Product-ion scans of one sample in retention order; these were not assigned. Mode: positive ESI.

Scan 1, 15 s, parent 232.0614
strong (>30%): 100.073 128.103 144.988
medium (5-30%): 110.068 156.139
weak (<5%): 72.093 84.079 126.094 146.987 176.061

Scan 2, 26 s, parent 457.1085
strong (>30%): 248.035
medium (5-30%): 232.061 249.038
weak (<5%): 96.920 155.031 176.066 210.081 254.042 270.017

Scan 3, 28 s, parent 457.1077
strong (>30%): 248.035
medium (5-30%): 232.062 250.033
weak (<5%): 144.990 147.113 254.042 256.037

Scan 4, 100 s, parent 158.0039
strong (>30%): 79.021
medium (5-30%): 63.997 81.018 116.974

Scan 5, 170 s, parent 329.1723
strong (>30%): 120.080
medium (5-30%): 74.061 91.053 105.071 113.094 144.079 153.110 159.084 162.090 175.120 207.112 217.118 232.140 259.137 276.167 305.161
weak (<5%): 129.068 129.101 152.083 163.111 186.094 241.132 297.155

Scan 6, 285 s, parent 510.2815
strong (>30%): 510.279
medium (5-30%): 456.246
weak (<5%): 144.657 205.136 360.532

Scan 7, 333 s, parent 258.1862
strong (>30%): 159.069 258.186
medium (5-30%): 172.075
weak (<5%): 77.039 144.043 175.063 214.140 243.155

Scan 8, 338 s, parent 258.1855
strong (>30%): 159.068 258.184
medium (5-30%): 172.076 175.061
weak (<5%): 105.000 133.049 146.065 186.091

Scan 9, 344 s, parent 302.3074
strong (>30%): 302.306
medium (5-30%): 88.076 106.087 139.016 175.066 284.296

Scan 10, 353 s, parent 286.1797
strong (>30%): 198.092 286.181
medium (5-30%): 144.042 146.059 158.060 162.054 172.076 184.076 185.082 199.099 212.107 226.122
weak (<5%): 91.056 130.064 135.010 174.058 175.062 187.061 200.106 202.090 240.140 254.154

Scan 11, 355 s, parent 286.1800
strong (>30%): 184.075 198.091 286.180
medium (5-30%): 132.044 144.044 158.061 162.056 172.075 175.062 188.071 212.106 226.121 240.139
weak (<5%): 67.056 71.086 89.038 109.100 128.053 146.059 154.065 168.081 200.105 254.153

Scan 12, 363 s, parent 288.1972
strong (>30%): 159.068 288.196
medium (5-30%): 144.046 162.058 172.075 186.092
weak (<5%): 80.946 200.104 205.104

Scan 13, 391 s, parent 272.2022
strong (>30%): 159.066 272.200
medium (5-30%): 160.069
weak (<5%): 176.894 184.074

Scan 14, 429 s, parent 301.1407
strong (>30%): 159.071 172.078
medium (5-30%): 97.062

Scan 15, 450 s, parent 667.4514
strong (>30%): 184.074
medium (5-30%): 283.260 336.928 629.481 667.461
weak (<5%): 244.978 270.979 316.005

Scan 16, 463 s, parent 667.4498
strong (>30%): 184.073
medium (5-30%): 104.106 135.001 200.953 216.942 258.989 286.964 368.909 385.186 488.903 645.703 667.449

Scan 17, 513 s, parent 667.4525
strong (>30%): 184.073
medium (5-30%): 83.084 148.104 158.975 200.949 260.968 283.262 311.295 336.932
weak (<5%): 124.997 221.113 242.934 371.211 444.885 601.319 632.884 665.432

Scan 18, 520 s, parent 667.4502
strong (>30%): 184.073
medium (5-30%): 69.071 135.003 200.953 214.966 283.260 311.295
weak (<5%): 164.080 258.992 336.931 394.883 420.992 598.874 646.697 664.038

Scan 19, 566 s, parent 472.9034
strong (>30%): 200.953
medium (5-30%): 90.982 135.005 363.178 471.361

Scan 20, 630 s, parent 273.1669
strong (>30%): 273.165
medium (5-30%): 107.057 126.063 146.064 229.107

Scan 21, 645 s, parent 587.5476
strong (>30%): 587.550
medium (5-30%): 521.383
weak (<5%): 71.086 135.004 158.984 191.142 201.118 216.942 226.957 270.961 327.256 355.281 377.264 383.273 406.207 519.258 544.207 554.366 568.341 585.346 585.445 585.533 585.918

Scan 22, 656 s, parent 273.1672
strong (>30%): 273.165
medium (5-30%): 62.063 100.072 148.084 202.096 230.142

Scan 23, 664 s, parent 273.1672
strong (>30%): 273.164
medium (5-30%): 71.085 136.005 148.102 155.141 175.057 230.136 254.247

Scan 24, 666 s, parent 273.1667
strong (>30%): 273.166
medium (5-30%): 70.065 113.096 134.079 190.076 231.135

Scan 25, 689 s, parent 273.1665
strong (>30%): 273.164
medium (5-30%): 102.090 124.089 149.078 187.095 200.097 230.137 256.261

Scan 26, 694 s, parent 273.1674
strong (>30%): 273.168
medium (5-30%): 106.086 123.080 148.089 159.069 257.271

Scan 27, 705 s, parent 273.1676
strong (>30%): 273.167
medium (5-30%): 80.944 156.846 189.117 215.095

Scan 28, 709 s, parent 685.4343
strong (>30%): 685.433
weak (<5%): 662.438

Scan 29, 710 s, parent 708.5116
strong (>30%): 495.264 551.326 607.388 663.451 664.456
medium (5-30%): 439.202 552.331
weak (<5%): 200.950 243.946 311.290 383.142 553.336 598.351 610.404 614.891 627.699 708.511

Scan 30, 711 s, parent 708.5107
strong (>30%): 495.263 551.324 607.386 608.390 663.448 664.453
medium (5-30%): 439.201 665.456
weak (<5%): 200.950 383.137 666.455 685.096 708.508

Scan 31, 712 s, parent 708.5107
strong (>30%): 495.262 551.324 607.386 608.390 663.449 664.453
medium (5-30%): 439.200 552.329 553.334 609.393 665.454
weak (<5%): 135.001 200.949 383.139 708.507

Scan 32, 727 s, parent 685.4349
strong (>30%): 685.426
weak (<5%): 158.962 200.950 226.951 235.088 241.973 283.261 300.987 336.921 347.906 416.816 615.379 648.900 657.160 683.933

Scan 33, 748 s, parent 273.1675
strong (>30%): 273.168
medium (5-30%): 125.089 148.092 160.085 194.150 231.147 256.120

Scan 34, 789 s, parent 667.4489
strong (>30%): 184.074
medium (5-30%): 124.999 235.789 334.886 439.267 477.301 667.454

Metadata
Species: Pseudomonas aeruginosa
Instrument: impact HD
Study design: Seven Pseudomonas aeruginosa strains (two lab strains and five cystic fibrosis clinical isolates) were grown in an artificial sputum medium (dialyzed mucin SCFM2) for 48 h. Extracts were profiled by LC-MS/MS to compare secondary metabolite production between strains.
Strain: SH1B (clinical isolate)
Material: culture in artificial sputum medium
Time: 48 h
Medium: dialyzed mucin SCFM2 artificial sputum medium
Project: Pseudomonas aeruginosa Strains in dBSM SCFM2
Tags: strains
